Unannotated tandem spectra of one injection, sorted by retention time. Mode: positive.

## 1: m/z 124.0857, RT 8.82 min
[
124.086: 100
83.063: 21
82.065: 4
]

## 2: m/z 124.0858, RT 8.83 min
[
124.085: 100
84.044: 3
105.953: 2
]

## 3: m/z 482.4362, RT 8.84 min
[
482.433: 100
240.268: 2
465.406: 2
299.250: 2
83.083: 2
112.075: 1
480.218: 1
120.097: 1
464.425: 1
164.124: 1
]

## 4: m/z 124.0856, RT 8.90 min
[
124.086: 100
115.958: 1
]

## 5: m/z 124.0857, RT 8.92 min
[
124.085: 100
83.058: 7
]

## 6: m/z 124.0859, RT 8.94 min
[
124.086: 100
83.060: 5
80.045: 3
]

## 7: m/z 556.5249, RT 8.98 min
[
538.517: 100
556.527: 38
284.294: 35
539.516: 25
520.506: 25
540.528: 12
95.083: 9
270.277: 8
266.289: 6
302.297: 6
]

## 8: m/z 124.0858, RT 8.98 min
[
124.083: 100
124.034: 31
123.087: 8
]

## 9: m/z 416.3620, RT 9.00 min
[
416.362: 100
151.074: 28
191.106: 12
177.088: 6
205.121: 5
152.081: 4
150.066: 3
123.078: 2
122.074: 1
138.069: 1
]

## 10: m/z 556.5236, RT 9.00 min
[
538.518: 100
556.526: 31
539.519: 16
302.304: 13
240.267: 12
284.294: 10
270.277: 10
520.510: 9
254.255: 7
254.283: 7
]

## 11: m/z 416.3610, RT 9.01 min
[
416.362: 100
151.074: 38
191.105: 10
150.065: 6
177.090: 6
152.078: 5
205.120: 4
123.079: 2
135.080: 1
178.090: 1
]

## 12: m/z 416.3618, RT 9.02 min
[
416.363: 100
151.074: 39
191.105: 10
152.079: 6
150.066: 4
177.089: 4
205.120: 3
123.081: 2
81.069: 2
122.072: 2
]

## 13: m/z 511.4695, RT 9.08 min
[
311.292: 100
265.251: 70
121.100: 29
149.129: 27
247.242: 27
136.124: 16
248.242: 15
139.111: 15
266.255: 15
97.097: 14
]

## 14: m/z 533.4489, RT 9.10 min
[
533.448: 100
494.013: 5
135.116: 5
152.058: 5
179.080: 4
408.344: 4
119.085: 4
530.453: 4
128.063: 4
181.074: 4
]

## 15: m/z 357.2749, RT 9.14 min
[
357.277: 100
247.168: 13
147.115: 12
104.009: 8
109.101: 8
81.071: 7
221.151: 7
261.185: 6
201.167: 5
163.150: 5
]

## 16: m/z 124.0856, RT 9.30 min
[
124.086: 100
83.062: 7
]

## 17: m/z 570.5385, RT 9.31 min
[
552.533: 100
570.540: 66
553.532: 40
284.289: 30
266.284: 27
302.306: 17
534.523: 16
298.310: 13
81.070: 11
254.250: 10
]

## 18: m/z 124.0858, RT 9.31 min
[
124.086: 100
107.061: 6
106.068: 5
83.062: 4
]

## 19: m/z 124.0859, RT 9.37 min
[
124.085: 100
124.033: 15
123.095: 10
123.079: 4
123.973: 3
]

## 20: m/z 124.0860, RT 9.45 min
[
124.086: 100
83.052: 7
]

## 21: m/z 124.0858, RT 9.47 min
[
124.086: 100
124.036: 8
123.079: 7
123.095: 3
]

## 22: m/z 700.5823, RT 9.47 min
[
416.313: 100
417.317: 26
341.282: 15
323.267: 8
158.079: 6
135.115: 5
147.114: 4
418.326: 4
383.328: 4
177.124: 4
]

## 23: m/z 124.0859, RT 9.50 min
[
124.086: 100
123.089: 16
124.039: 7
123.962: 4
]

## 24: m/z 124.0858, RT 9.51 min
[
124.086: 100
123.095: 10
124.038: 6
]

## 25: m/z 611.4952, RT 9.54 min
[
611.497: 100
301.216: 12
130.996: 9
167.143: 6
161.108: 5
302.221: 5
590.596: 5
115.053: 5
135.111: 5
608.388: 5
]

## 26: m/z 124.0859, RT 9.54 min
[
124.085: 100
84.057: 4
]

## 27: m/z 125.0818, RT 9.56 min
[
83.053: 100
]

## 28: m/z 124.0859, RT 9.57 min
[
124.085: 100
107.057: 5
83.053: 4
]

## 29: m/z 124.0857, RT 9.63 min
[
124.087: 100
83.061: 16
]

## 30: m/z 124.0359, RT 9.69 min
[
124.036: 100
84.044: 17
]

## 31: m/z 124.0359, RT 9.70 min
[
84.053: 100
86.082: 100
]

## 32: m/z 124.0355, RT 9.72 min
[
124.036: 100
83.061: 14
107.072: 14
]

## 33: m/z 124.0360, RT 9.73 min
[
124.036: 100
83.059: 39
]

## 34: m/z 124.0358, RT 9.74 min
[
124.035: 100
83.058: 16
84.041: 11
]

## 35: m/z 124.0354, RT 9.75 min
[
124.086: 100
124.036: 39
123.958: 4
]

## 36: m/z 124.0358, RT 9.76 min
[
124.036: 100
84.057: 16
83.050: 10
]

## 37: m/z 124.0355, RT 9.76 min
[
124.085: 100
124.037: 36
123.091: 17
123.965: 3
]

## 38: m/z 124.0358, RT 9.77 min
[
124.035: 100
83.060: 24
]

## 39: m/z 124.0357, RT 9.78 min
[
124.086: 100
124.035: 77
123.082: 7
]

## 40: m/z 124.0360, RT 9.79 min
[
124.035: 100
83.051: 12
]

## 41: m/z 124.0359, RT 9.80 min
[
83.058: 100
124.038: 92
95.059: 45
89.001: 37
]

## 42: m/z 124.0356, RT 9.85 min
[
124.086: 100
124.036: 31
123.093: 15
123.941: 4
]

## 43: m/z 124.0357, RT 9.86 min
[
124.036: 100
105.069: 21
83.059: 16
97.073: 10
]

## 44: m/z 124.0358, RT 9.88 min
[
124.036: 100
84.050: 58
83.059: 53
]

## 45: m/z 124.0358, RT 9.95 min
[
124.038: 100
84.046: 34
107.060: 11
83.059: 10
]

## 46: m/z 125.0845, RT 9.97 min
[
125.083: 100
85.030: 13
84.081: 8
108.044: 8
]

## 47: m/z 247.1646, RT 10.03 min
[
124.086: 100
247.165: 32
206.140: 11
189.112: 5
125.090: 5
148.086: 3
]

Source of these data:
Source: Homo sapiens
Instrument: maXis
Run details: method: reverse phase C18, ESI positive, maXis II; material: feces; extract: methanol-water (1:1); clinical group: liver cirrhosis
Project: twin study
Repository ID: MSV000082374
